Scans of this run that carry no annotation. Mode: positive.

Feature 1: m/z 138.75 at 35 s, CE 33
pic 120.85 / 100
pic 120.11 / 32
pic 138.94 / 27
pic 92.77 / 21
pic 129.57 / 8
pic 110.02 / 6
pic 111.01 / 6
pic 94.92 / 6
pic 82.83 / 6
pic 68.91 / 4
pic 94.10 / 4
pic 121.83 / 3
pic 126.89 / 3
pic 108.88 / 3

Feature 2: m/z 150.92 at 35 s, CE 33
pic 132.95 / 100
pic 150.65 / 9
pic 123.04 / 2

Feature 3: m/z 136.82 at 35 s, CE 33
pic 136.95 / 100
pic 117.94 / 89
pic 118.95 / 43
pic 93.01 / 37
pic 108.90 / 30
pic 108.10 / 12
pic 89.97 / 9
pic 103.89 / 8
pic 80.97 / 6
pic 95.05 / 6
pic 115.99 / 5
pic 102.81 / 4
pic 94.08 / 3
pic 88.97 / 3
pic 116.96 / 3
pic 100.89 / 3
pic 122.02 / 2
pic 120.05 / 2

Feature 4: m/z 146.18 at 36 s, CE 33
pic 128.97 / 100
pic 71.88 / 49
pic 74.98 / 25
pic 111.99 / 14
pic 146.02 / 5
pic 57.93 / 3

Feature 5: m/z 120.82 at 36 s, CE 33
pic 102.83 / 100
pic 101.85 / 19
pic 120.89 / 7

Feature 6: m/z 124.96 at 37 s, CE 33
pic 124.77 / 100
pic 106.78 / 27
pic 105.97 / 11
pic 105.07 / 1

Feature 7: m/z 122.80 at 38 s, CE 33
pic 122.76 / 100
pic 104.87 / 6

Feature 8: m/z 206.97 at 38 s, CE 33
pic 122.93 / 100

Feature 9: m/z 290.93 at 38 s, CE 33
pic 206.99 / 100

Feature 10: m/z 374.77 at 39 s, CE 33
pic 290.82 / 100

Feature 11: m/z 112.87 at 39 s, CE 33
pic 112.76 / 100
pic 80.90 / 1

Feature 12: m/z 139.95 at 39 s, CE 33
pic 139.75 / 100
pic 121.03 / 15
pic 121.97 / 14
pic 93.97 / 5
pic 94.90 / 4
pic 68.95 / 3
pic 92.88 / 2
pic 112.11 / 2
pic 111.17 / 2
pic 122.87 / 2
pic 77.99 / 1
pic 90.88 / 1
pic 103.00 / 1
pic 119.12 / 1
pic 66.92 / 1
pic 113.06 / 1
pic 96.97 / 1
pic 70.89 / 1

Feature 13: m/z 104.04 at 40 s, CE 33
pic 104.04 / 100

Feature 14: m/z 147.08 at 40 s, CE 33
pic 129.92 / 100

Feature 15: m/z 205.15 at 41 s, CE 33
pic 187.17 / 100
pic 169.89 / 43
pic 186.27 / 15
pic 169.05 / 7
pic 188.01 / 6

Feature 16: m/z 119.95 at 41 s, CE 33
pic 101.94 / 100
pic 73.84 / 90
pic 119.92 / 54

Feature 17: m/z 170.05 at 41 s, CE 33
pic 151.87 / 100
pic 77.79 / 95
pic 73.85 / 33
pic 141.08 / 22
pic 150.91 / 16
pic 123.02 / 14
pic 134.02 / 7
pic 152.98 / 6
pic 102.09 / 6
pic 55.92 / 5
pic 78.88 / 4
pic 142.12 / 3

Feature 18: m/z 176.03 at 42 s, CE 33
pic 158.99 / 100

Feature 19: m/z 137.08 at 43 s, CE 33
pic 118.92 / 100
pic 90.82 / 37
pic 108.74 / 19
pic 136.91 / 8
pic 118.30 / 5
pic 92.97 / 3
pic 90.20 / 2
pic 81.04 / 2
pic 94.88 / 2

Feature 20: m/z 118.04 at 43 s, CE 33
pic 117.99 / 100
pic 99.84 / 64
pic 100.90 / 8
pic 87.02 / 7

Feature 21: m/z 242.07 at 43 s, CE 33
pic 79.81 / 100

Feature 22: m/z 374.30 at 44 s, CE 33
pic 339.16 / 100
pic 338.16 / 24
pic 170.13 / 7
pic 357.05 / 5
pic 356.20 / 3

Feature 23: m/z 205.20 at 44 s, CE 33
pic 187.09 / 100
pic 170.10 / 36
pic 186.10 / 17
pic 169.22 / 8
pic 188.11 / 5
pic 149.14 / 3
pic 159.09 / 2

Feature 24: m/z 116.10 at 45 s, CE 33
pic 115.90 / 100
pic 69.89 / 41

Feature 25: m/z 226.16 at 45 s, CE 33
pic 123.97 / 100
pic 102.90 / 21
pic 124.96 / 7

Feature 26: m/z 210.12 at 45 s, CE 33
pic 193.01 / 100

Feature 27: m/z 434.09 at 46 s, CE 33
pic 416.83 / 100
pic 255.12 / 53
pic 416.15 / 13

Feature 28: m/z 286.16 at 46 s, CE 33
pic 123.94 / 100
pic 251.14 / 7
pic 269.01 / 3

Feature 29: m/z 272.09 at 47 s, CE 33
pic 255.00 / 100

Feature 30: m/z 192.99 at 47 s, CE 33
pic 146.85 / 100
pic 156.87 / 89
pic 174.93 / 20
pic 164.99 / 7
pic 164.34 / 5
pic 139.01 / 4
pic 129.00 / 4
pic 94.95 / 2

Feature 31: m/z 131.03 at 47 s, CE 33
pic 113.99 / 100
pic 130.99 / 16

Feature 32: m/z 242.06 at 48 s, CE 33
pic 224.02 / 100
pic 224.96 / 26
pic 189.04 / 17
pic 207.08 / 11
pic 206.34 / 6

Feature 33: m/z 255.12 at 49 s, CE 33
pic 122.91 / 100

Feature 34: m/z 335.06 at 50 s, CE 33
pic 122.94 / 100

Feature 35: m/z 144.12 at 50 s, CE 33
pic 83.89 / 100
pic 144.01 / 31
pic 124.95 / 5
pic 84.98 / 3

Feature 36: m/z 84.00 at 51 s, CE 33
pic 83.91 / 100

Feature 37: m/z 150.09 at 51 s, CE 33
pic 150.04 / 100
pic 123.08 / 20
pic 131.86 / 19
pic 122.45 / 11
pic 131.13 / 9
pic 132.98 / 5
pic 102.89 / 5
pic 121.19 / 4
pic 105.04 / 1
pic 103.88 / 1
pic 107.00 / 1
pic 130.09 / 1
pic 113.03 / 1
pic 119.00 / 1

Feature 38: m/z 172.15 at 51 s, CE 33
pic 83.95 / 100
pic 126.02 / 6
pic 128.10 / 4
pic 85.03 / 3
pic 153.10 / 2

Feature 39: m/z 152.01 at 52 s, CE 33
pic 134.88 / 100
pic 123.05 / 39
pic 152.00 / 9
pic 133.04 / 8
pic 123.98 / 8
pic 89.04 / 3
pic 106.98 / 3

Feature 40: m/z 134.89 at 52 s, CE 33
pic 88.86 / 100
pic 106.83 / 31
pic 135.07 / 26
pic 116.94 / 13
pic 115.80 / 11
pic 87.98 / 7
pic 106.09 / 6

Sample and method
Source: Nicotiana tabacum
Sample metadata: material: leaf; strain: White Burley; method: LC-MS positive ion mode, Thermo LTQ
Project: M-CMV infected Nicotiana tabacum
